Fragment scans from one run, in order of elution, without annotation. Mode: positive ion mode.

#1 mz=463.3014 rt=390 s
111.045;0.006
114.066;0.011
127.036;0.018
135.121;0.005
155.064;0.006
156.072;0.006
171.061;0.011
184.072;0.128
185.080;0.006
188.067;0.011
199.094;0.012
215.085;0.008
243.118;0.008
337.159;0.046
338.124;0.005
377.189;0.010
463.301;1.000

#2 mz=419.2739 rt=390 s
109.090;0.009
125.001;0.013
127.033;0.009
137.044;0.007
155.076;0.011
184.018;0.012
184.073;0.170
185.079;0.012
221.051;0.007
225.157;0.008
245.057;0.007
255.202;0.007
293.132;0.051
294.142;0.011
332.240;0.008
339.219;0.008
375.193;0.009
419.274;1.000

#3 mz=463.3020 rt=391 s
111.040;0.006
114.065;0.009
127.036;0.009
140.070;0.012
159.112;0.005
171.064;0.016
184.040;0.009
184.073;0.112
185.081;0.008
188.069;0.007
199.094;0.008
215.086;0.007
215.183;0.006
243.124;0.006
337.124;0.007
337.157;0.029
377.188;0.012
463.300;1.000

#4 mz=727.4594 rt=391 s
184.073;1.000
185.074;0.079
186.076;0.029
547.355;0.026
725.447;0.026
727.458;0.900

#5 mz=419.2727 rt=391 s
121.096;0.013
124.998;0.024
155.076;0.017
184.072;0.285
184.826;0.010
199.089;0.016
200.835;0.010
231.175;0.010
254.195;0.015
272.208;0.010
283.241;0.012
290.197;0.010
292.235;0.012
293.133;0.077
294.128;0.011
321.149;0.013
417.282;0.011
419.274;1.000

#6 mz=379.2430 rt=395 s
95.077;0.052
125.002;0.055
171.088;0.037
180.094;0.038
184.072;0.238
224.123;0.043
281.134;0.040
314.125;0.037
347.220;0.132
377.215;0.068
377.266;0.058
379.240;1.000

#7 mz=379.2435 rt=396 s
105.005;0.028
184.073;0.143
223.060;0.030
233.069;0.026
289.915;0.028
347.223;0.026
375.240;0.031
377.235;0.042
379.245;1.000

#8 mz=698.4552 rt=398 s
184.072;1.000
185.077;0.070
698.454;0.115

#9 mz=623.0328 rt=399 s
184.073;1.000
185.079;0.060
214.146;0.058
287.950;0.067
331.953;0.104
351.955;0.082
393.965;0.149
413.976;0.114
415.968;0.102
455.982;0.162
457.977;0.063
475.993;0.142
477.987;0.372
478.992;0.063
540.005;0.796
541.008;0.109
558.016;0.301
623.033;0.728

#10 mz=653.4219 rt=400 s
184.073;1.000
185.076;0.087
653.425;0.291

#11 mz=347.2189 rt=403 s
95.085;0.047
104.110;0.087
116.981;0.046
124.999;0.086
163.019;0.057
184.073;1.000
185.075;0.041
211.057;0.058
212.067;0.053
229.077;0.098
247.082;0.202
270.100;0.085
345.191;0.089
347.219;0.179

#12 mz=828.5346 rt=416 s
146.978;0.036
184.073;1.000
185.075;0.060
643.450;0.022
645.340;0.028
645.470;0.713
646.473;0.308
647.483;0.171
648.486;0.046
769.463;0.583
770.470;0.213
771.474;0.139
772.475;0.023
828.538;0.304

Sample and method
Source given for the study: animalia
Mass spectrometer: maXis
Preparation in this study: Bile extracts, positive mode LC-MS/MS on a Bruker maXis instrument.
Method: positive mode LC-MS/MS, maXis
Material: bile
Study: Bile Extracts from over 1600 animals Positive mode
